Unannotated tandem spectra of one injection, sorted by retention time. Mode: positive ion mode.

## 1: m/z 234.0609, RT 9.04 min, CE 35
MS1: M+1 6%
225.025 | 12%
216.987 | 12%
216.083 | 100%
211.228 | 48%
206.134 | 30%
202.908 | 11%
193.114 | 9%
191.941 | 9%
188.076 | 39%
177.165 | 14%
169.193 | 8%
163.014 | 16%
160.091 | 5%
147.056 | 8%
146.007 | 5%
121.941 | 12%
102.081 | 13%
80.954 | 4%

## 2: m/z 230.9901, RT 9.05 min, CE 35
215.119 | 23%
213.209 | 20%
212.012 | 75%
199.126 | 18%
196.111 | 20%
193.039 | 27%
187.136 | 100%
161.100 | 9%
146.820 | 14%
145.058 | 30%
141.045 | 22%
140.161 | 24%
97.034 | 70%

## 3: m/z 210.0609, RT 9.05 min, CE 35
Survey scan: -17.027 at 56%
192.929 | 100%
174.962 | 6%

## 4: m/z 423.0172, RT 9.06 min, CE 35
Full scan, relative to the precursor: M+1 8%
404.998 | 100%
377.228 | 3%
361.214 | 11%
327.054 | 10%
316.906 | 10%
230.888 | 3%

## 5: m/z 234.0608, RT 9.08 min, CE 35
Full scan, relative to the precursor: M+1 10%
217.137 | 39%
216.197 | 100%
199.052 | 6%
189.999 | 61%
188.122 | 40%
186.073 | 15%
173.910 | 3%
171.963 | 4%
162.074 | 5%
138.120 | 3%
137.051 | 4%
136.065 | 3%
128.132 | 15%
125.109 | 5%
119.028 | 6%
115.960 | 3%
96.126 | 12%
85.895 | 5%

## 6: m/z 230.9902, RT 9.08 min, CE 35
215.207 | 34%
214.235 | 43%
213.219 | 100%
201.066 | 21%
187.205 | 47%
175.112 | 37%
169.051 | 32%
163.025 | 9%
156.882 | 24%
147.114 | 53%

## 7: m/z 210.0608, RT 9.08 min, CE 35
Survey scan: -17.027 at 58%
192.919 | 100%
175.062 | 6%

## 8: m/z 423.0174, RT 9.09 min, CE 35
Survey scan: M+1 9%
405.023 | 100%
387.016 | 7%
379.274 | 4%
377.139 | 2%
361.000 | 5%
327.338 | 6%
319.033 | 3%
317.118 | 3%
231.006 | 5%

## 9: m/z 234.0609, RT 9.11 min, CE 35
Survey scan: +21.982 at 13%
225.216 | 62%
216.123 | 100%
215.252 | 13%
212.115 | 6%
211.103 | 5%
206.059 | 67%
192.942 | 13%
191.978 | 8%
191.121 | 17%
189.991 | 22%
188.022 | 33%
156.134 | 8%
150.045 | 11%
146.190 | 15%
137.145 | 6%
134.890 | 4%
114.125 | 10%
111.106 | 15%

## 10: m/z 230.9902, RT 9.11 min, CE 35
213.207 | 100%
203.209 | 17%
175.005 | 24%
172.910 | 15%
171.067 | 6%
157.058 | 21%
128.925 | 10%
108.108 | 15%
104.904 | 22%
94.986 | 5%

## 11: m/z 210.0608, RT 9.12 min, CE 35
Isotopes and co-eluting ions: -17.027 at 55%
192.968 | 100%
175.052 | 6%

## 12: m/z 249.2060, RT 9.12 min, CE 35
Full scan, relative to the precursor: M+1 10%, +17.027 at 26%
231.176 | 10%
175.053 | 5%
173.040 | 100%
133.001 | 2%
117.112 | 11%
115.049 | 30%
101.137 | 8%

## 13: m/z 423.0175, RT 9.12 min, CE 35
405.034 | 100%
376.933 | 4%
363.163 | 2%
360.936 | 4%
360.157 | 2%
355.043 | 3%
327.158 | 12%
319.087 | 2%
316.999 | 13%
308.081 | 3%
270.886 | 2%
231.079 | 7%

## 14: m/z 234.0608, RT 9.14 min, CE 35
218.047 | 4%
217.067 | 12%
215.985 | 100%
206.187 | 29%
193.151 | 12%
192.146 | 7%
190.011 | 5%
188.180 | 40%
180.182 | 3%
176.224 | 12%
163.176 | 7%
156.111 | 9%
145.100 | 7%
136.072 | 7%
131.124 | 4%
128.149 | 4%
114.027 | 4%
91.026 | 4%

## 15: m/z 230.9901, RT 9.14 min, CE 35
213.923 | 62%
213.125 | 100%
212.034 | 17%
187.013 | 47%
169.189 | 19%
157.153 | 13%
147.120 | 58%
135.075 | 33%

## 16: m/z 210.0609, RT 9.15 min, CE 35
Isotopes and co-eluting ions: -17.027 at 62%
192.898 | 100%
175.080 | 7%

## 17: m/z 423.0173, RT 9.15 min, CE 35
404.945 | 100%
387.184 | 5%
361.006 | 13%
344.905 | 2%
327.138 | 7%
316.850 | 10%
293.890 | 3%
249.057 | 5%
231.055 | 6%

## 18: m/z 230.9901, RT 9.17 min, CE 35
215.194 | 14%
212.925 | 100%
203.028 | 14%
194.026 | 6%
187.048 | 6%
186.084 | 10%
184.980 | 15%
168.106 | 34%
161.195 | 12%
159.177 | 6%
147.179 | 41%
145.183 | 13%
143.148 | 8%
99.058 | 6%
97.087 | 9%

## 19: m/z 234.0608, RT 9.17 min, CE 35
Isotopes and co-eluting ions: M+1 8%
225.029 | 18%
216.265 | 77%
215.116 | 57%
206.157 | 100%
192.246 | 11%
189.075 | 8%
175.931 | 9%
174.039 | 25%
169.208 | 16%
166.144 | 11%
160.109 | 12%
152.033 | 14%
151.087 | 19%
131.138 | 10%
129.005 | 9%
128.035 | 37%
121.076 | 19%
112.115 | 14%

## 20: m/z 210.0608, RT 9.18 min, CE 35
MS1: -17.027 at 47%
192.961 | 100%
174.947 | 5%

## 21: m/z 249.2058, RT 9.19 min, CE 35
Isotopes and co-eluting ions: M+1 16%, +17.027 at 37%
231.066 | 6%
193.204 | 2%
174.986 | 10%
173.116 | 100%
117.043 | 10%
115.032 | 31%
101.015 | 4%

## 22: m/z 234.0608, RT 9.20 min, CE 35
216.146 | 100%
215.096 | 14%
213.026 | 10%
206.088 | 42%
201.243 | 9%
196.969 | 4%
192.039 | 15%
191.008 | 6%
188.917 | 13%
188.082 | 22%
185.819 | 4%
178.155 | 7%
176.214 | 4%
175.206 | 9%
174.006 | 5%
172.032 | 7%
147.093 | 7%
114.118 | 10%

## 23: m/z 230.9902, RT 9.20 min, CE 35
214.045 | 68%
213.213 | 77%
211.233 | 38%
200.810 | 14%
199.243 | 100%
187.206 | 24%
177.219 | 14%
175.082 | 44%
170.995 | 15%
156.193 | 47%
147.193 | 75%
143.143 | 37%
123.126 | 24%

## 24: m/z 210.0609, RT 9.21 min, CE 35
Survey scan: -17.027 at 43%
192.887 | 100%
175.026 | 5%

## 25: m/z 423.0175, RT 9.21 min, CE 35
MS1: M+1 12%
405.024 | 100%
387.152 | 3%
377.287 | 4%
361.035 | 13%
335.028 | 2%
327.225 | 21%
317.122 | 12%
299.008 | 2%
261.261 | 2%
249.298 | 2%
233.183 | 3%
230.955 | 8%

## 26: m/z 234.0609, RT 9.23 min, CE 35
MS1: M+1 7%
225.228 | 16%
216.175 | 100%
206.137 | 35%
198.072 | 8%
192.971 | 9%
192.164 | 27%
190.026 | 12%
189.231 | 6%
188.147 | 33%
186.131 | 7%
176.089 | 9%
169.096 | 5%
164.159 | 10%
148.062 | 15%
147.003 | 7%
138.105 | 8%
121.962 | 8%
118.962 | 6%

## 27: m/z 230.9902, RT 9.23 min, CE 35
213.051 | 100%
203.185 | 33%
202.178 | 26%
195.178 | 5%
185.031 | 76%
172.897 | 12%
155.067 | 20%
148.061 | 26%
146.917 | 17%
141.179 | 5%
123.091 | 8%
114.872 | 13%
110.985 | 11%

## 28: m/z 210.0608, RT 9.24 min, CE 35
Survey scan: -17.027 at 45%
192.930 | 100%
175.021 | 5%

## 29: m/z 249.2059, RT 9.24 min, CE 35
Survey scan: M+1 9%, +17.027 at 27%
230.995 | 7%
193.207 | 2%
175.043 | 8%
172.991 | 100%
115.087 | 35%
101.037 | 7%

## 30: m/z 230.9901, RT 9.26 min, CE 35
215.093 | 20%
214.064 | 49%
213.225 | 100%
212.065 | 6%
203.015 | 55%
188.960 | 50%
186.896 | 94%
169.938 | 24%
130.912 | 15%
126.888 | 10%

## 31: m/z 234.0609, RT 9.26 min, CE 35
225.779 | 9%
216.972 | 10%
216.053 | 100%
211.151 | 7%
206.081 | 47%
203.759 | 13%
203.135 | 5%
192.895 | 29%
190.125 | 16%
188.160 | 69%
151.041 | 6%
138.039 | 5%
137.144 | 11%
129.909 | 5%
128.049 | 6%
113.967 | 7%
107.112 | 6%
88.923 | 4%

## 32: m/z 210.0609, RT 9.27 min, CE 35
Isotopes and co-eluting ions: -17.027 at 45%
192.945 | 100%
174.961 | 6%

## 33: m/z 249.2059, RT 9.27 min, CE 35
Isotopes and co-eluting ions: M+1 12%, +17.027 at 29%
231.171 | 36%
221.179 | 5%
202.988 | 7%
193.207 | 8%
189.201 | 7%
187.220 | 3%
179.193 | 3%
175.001 | 8%
173.164 | 100%
133.120 | 4%
117.054 | 18%
115.113 | 39%
101.032 | 5%
86.112 | 6%

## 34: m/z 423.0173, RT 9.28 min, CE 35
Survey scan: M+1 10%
405.011 | 100%
387.043 | 6%
378.354 | 2%
361.087 | 4%
342.980 | 3%
327.172 | 6%
316.954 | 9%
277.242 | 3%
230.902 | 3%
195.222 | 4%

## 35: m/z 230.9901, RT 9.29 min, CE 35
213.213 | 100%
199.103 | 13%
195.216 | 28%
187.180 | 15%
161.155 | 7%
148.012 | 13%
143.043 | 6%
131.085 | 13%
125.091 | 4%

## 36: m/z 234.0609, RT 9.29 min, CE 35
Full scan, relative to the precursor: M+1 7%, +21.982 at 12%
217.053 | 12%
216.188 | 100%
211.256 | 4%
206.213 | 14%
193.202 | 3%
192.204 | 9%
190.217 | 14%
188.209 | 15%
178.162 | 7%
175.102 | 4%
171.198 | 4%
169.154 | 3%
159.202 | 4%
148.151 | 10%
128.087 | 4%
123.014 | 6%
108.984 | 4%

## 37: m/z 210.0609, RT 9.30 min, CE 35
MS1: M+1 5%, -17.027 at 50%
192.924 | 100%
174.985 | 6%

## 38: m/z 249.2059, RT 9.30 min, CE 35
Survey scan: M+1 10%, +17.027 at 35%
231.138 | 24%
220.974 | 9%
220.129 | 2%
213.151 | 3%
207.136 | 4%
202.865 | 3%
189.067 | 7%
175.095 | 13%
173.074 | 100%
133.103 | 2%
117.061 | 14%
114.972 | 24%

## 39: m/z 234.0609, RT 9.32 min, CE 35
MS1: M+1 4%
225.201 | 33%
219.865 | 11%
217.106 | 7%
216.232 | 100%
215.213 | 16%
206.071 | 20%
198.145 | 9%
192.913 | 33%
190.115 | 38%
188.102 | 47%
180.063 | 10%
176.197 | 11%
175.045 | 7%
149.972 | 7%
137.983 | 5%
130.004 | 8%
122.042 | 6%
119.033 | 9%

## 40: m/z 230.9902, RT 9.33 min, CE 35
215.166 | 9%
214.263 | 18%
213.240 | 100%
212.034 | 6%
203.150 | 49%
187.081 | 53%
186.132 | 16%
160.205 | 7%
157.197 | 7%
147.038 | 30%
140.951 | 8%
137.119 | 7%
131.174 | 14%
129.146 | 25%
83.028 | 16%

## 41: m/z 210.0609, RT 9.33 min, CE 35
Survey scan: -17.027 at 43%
193.046 | 100%
175.042 | 5%

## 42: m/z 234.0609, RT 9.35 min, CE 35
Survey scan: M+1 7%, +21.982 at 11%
225.269 | 46%
219.245 | 9%
217.022 | 40%
216.069 | 100%
215.051 | 12%
205.972 | 20%
203.795 | 4%
198.227 | 7%
193.215 | 9%
192.170 | 11%
190.010 | 14%
188.126 | 18%
177.112 | 4%
163.135 | 7%
154.131 | 8%
140.060 | 6%
113.946 | 11%
69.970 | 5%

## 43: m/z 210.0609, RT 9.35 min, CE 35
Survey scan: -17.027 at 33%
192.934 | 100%
175.028 | 6%

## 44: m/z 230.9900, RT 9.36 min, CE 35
212.889 | 69%
209.066 | 100%
202.853 | 8%
199.103 | 24%
184.950 | 29%
170.162 | 25%
162.887 | 22%
158.881 | 16%
130.160 | 12%
109.867 | 22%

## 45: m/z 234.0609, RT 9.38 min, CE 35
219.101 | 4%
217.166 | 9%
216.105 | 100%
207.161 | 9%
206.154 | 47%
198.179 | 12%
192.076 | 10%
191.052 | 17%
190.010 | 8%
189.227 | 14%
170.003 | 2%
151.058 | 4%
148.906 | 9%
146.074 | 3%
145.183 | 6%
113.976 | 6%

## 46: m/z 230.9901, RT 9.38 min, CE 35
222.097 | 69%
215.039 | 22%
198.852 | 20%
187.133 | 49%
185.224 | 34%
176.050 | 25%
171.065 | 69%
167.819 | 37%
147.987 | 47%
147.164 | 100%
145.135 | 28%
143.094 | 11%
129.993 | 24%
129.086 | 11%
127.140 | 30%

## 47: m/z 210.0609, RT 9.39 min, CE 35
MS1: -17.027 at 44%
192.934 | 100%
175.023 | 5%

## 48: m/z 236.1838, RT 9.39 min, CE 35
166.214 | 8%
86.086 | 100%

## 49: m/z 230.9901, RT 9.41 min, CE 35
213.162 | 100%
211.901 | 31%
199.241 | 20%
187.034 | 26%
184.792 | 27%
184.046 | 27%
169.124 | 26%
85.042 | 31%
84.051 | 34%

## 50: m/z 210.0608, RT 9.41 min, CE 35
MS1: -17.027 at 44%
192.946 | 100%
174.965 | 5%

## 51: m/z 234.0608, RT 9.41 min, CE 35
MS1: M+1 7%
216.231 | 100%
211.194 | 11%
210.130 | 10%
206.247 | 16%
199.166 | 11%
193.053 | 29%
192.199 | 32%
190.008 | 11%
189.105 | 9%
188.146 | 21%
175.105 | 6%
174.064 | 7%
149.147 | 11%
143.952 | 11%
129.848 | 8%
127.962 | 7%
124.067 | 7%
118.016 | 11%

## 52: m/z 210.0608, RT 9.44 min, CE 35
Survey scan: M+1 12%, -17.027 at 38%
192.933 | 100%
175.093 | 5%

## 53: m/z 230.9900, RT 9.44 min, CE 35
216.882 | 8%
213.136 | 100%
202.913 | 4%
202.217 | 20%
199.213 | 17%
187.777 | 9%
187.162 | 75%
175.104 | 41%
172.895 | 6%
163.191 | 9%
147.129 | 40%
142.859 | 8%
133.176 | 4%
130.149 | 13%

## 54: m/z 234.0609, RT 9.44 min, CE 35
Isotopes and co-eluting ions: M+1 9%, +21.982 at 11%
216.133 | 100%
206.082 | 32%
204.238 | 7%
203.121 | 5%
193.077 | 17%
191.932 | 11%
190.222 | 13%
188.071 | 21%
174.192 | 9%
173.068 | 5%
172.118 | 7%
166.193 | 11%
164.089 | 6%
150.194 | 7%
148.166 | 6%
129.134 | 17%
119.151 | 6%
114.124 | 9%

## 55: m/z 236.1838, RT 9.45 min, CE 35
218.014 | 8%
213.147 | 3%
207.973 | 21%
204.200 | 3%
192.225 | 3%
190.233 | 3%
187.807 | 2%
180.110 | 26%
179.099 | 7%
178.041 | 11%
176.216 | 3%
166.201 | 100%
111.094 | 2%
80.957 | 4%

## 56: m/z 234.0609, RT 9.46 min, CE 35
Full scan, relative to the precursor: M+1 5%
225.091 | 21%
217.164 | 43%
216.234 | 100%
206.002 | 57%
199.036 | 6%
193.019 | 8%
191.994 | 6%
191.210 | 11%
190.112 | 10%
189.117 | 15%
188.058 | 16%
176.120 | 9%
169.103 | 5%
163.196 | 16%
135.953 | 12%
114.085 | 6%
103.981 | 7%
83.979 | 7%

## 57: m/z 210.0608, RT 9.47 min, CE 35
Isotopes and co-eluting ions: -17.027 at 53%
192.945 | 100%
174.996 | 6%

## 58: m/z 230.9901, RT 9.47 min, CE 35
195.225 | 14%
187.031 | 12%
170.137 | 38%
150.075 | 27%
149.165 | 44%
147.087 | 73%
143.943 | 22%
142.030 | 13%
136.875 | 20%
125.113 | 26%
86.075 | 100%

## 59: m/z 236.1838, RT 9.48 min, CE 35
166.190 | 7%
86.114 | 100%

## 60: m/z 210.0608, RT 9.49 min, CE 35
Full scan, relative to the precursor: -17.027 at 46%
192.884 | 100%
175.059 | 6%

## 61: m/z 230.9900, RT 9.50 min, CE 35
221.763 | 91%
186.975 | 100%
185.047 | 13%
167.055 | 27%
163.149 | 9%
152.142 | 6%
147.149 | 44%
145.056 | 11%
134.018 | 10%
129.016 | 55%
126.916 | 13%
120.872 | 8%

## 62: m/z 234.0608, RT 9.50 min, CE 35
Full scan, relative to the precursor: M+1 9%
225.185 | 38%
217.111 | 15%
216.254 | 100%
211.204 | 30%
206.157 | 55%
193.159 | 34%
191.851 | 37%
188.112 | 100%
176.980 | 17%
172.109 | 11%
168.082 | 9%
163.059 | 18%
123.989 | 15%
122.040 | 9%
114.088 | 41%
101.062 | 10%
98.040 | 10%
84.043 | 24%

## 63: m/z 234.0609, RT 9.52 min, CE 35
225.281 | 37%
217.171 | 48%
216.239 | 100%
206.183 | 34%
204.230 | 43%
193.036 | 19%
192.106 | 11%
190.063 | 21%
188.231 | 16%
180.187 | 14%
178.057 | 9%
160.198 | 12%
158.881 | 9%
153.014 | 15%
143.970 | 16%
119.948 | 7%
114.064 | 19%
73.085 | 6%

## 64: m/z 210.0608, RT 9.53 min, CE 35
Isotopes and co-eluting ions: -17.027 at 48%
192.948 | 100%
174.975 | 5%

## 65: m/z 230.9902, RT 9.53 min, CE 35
213.245 | 100%
186.953 | 38%
185.097 | 30%
175.087 | 47%
168.081 | 44%
167.079 | 6%
161.150 | 10%
159.058 | 14%
157.041 | 15%
151.151 | 39%
147.060 | 43%
124.066 | 7%
107.131 | 5%
105.094 | 17%
96.972 | 5%

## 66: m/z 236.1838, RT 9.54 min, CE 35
218.128 | 8%
208.034 | 17%
190.083 | 4%
176.137 | 4%
166.196 | 100%
151.116 | 9%
82.025 | 4%

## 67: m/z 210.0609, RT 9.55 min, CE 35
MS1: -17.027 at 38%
192.927 | 100%
174.978 | 5%

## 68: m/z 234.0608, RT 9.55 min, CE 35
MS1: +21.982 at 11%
216.190 | 100%
211.090 | 9%
205.952 | 57%
204.010 | 7%
192.952 | 22%
191.948 | 31%
189.964 | 27%
189.097 | 12%
188.115 | 45%
176.120 | 7%
162.179 | 7%
148.144 | 15%
140.180 | 14%
138.096 | 8%
136.172 | 11%
114.100 | 9%
110.147 | 10%
81.023 | 9%

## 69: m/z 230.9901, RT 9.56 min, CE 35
213.175 | 100%
212.230 | 29%
203.162 | 87%
202.177 | 26%
189.163 | 24%
187.142 | 50%
185.183 | 51%
171.192 | 14%
153.157 | 20%
152.174 | 18%
149.165 | 5%
147.026 | 47%
144.967 | 18%
143.054 | 67%
128.924 | 5%
117.075 | 32%
107.047 | 7%
106.040 | 12%

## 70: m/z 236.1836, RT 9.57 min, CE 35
166.168 | 8%
86.096 | 100%

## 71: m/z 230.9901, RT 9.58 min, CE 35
213.227 | 100%
203.127 | 31%
202.020 | 28%
199.191 | 11%
187.058 | 21%
160.161 | 6%
159.137 | 21%
152.161 | 19%
146.988 | 16%
134.179 | 7%
131.132 | 13%
127.072 | 23%

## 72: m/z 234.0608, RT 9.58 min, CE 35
225.061 | 14%
217.105 | 7%
216.100 | 100%
212.194 | 4%
210.996 | 9%
206.050 | 27%
197.873 | 7%
193.001 | 24%
190.086 | 12%
188.193 | 31%
180.212 | 5%
159.140 | 10%
156.005 | 6%
152.148 | 3%
151.181 | 3%
142.164 | 5%
128.848 | 3%
84.113 | 5%

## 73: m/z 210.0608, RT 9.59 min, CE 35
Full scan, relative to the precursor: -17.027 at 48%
192.950 | 100%
174.966 | 6%

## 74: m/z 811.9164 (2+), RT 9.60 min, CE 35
1223.532 | 8%
1222.446 | 6%
1166.509 | 17%
1165.483 | 11%
1164.495 | 7%
1067.526 | 6%
1066.443 | 6%
794.281 | 12%
788.931 | 23%
737.521 | 100%
736.803 | 49%
728.214 | 4%
723.466 | 12%
722.770 | 6%
680.961 | 47%
680.134 | 19%
666.847 | 8%
666.132 | 6%

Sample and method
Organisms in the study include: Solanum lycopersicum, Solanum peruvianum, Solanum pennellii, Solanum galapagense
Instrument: LTQ-FT (Thermo Fisher Scientific)
This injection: organism: Solanum galapagense; cultivar: LA1408; tissue: fruit
Project: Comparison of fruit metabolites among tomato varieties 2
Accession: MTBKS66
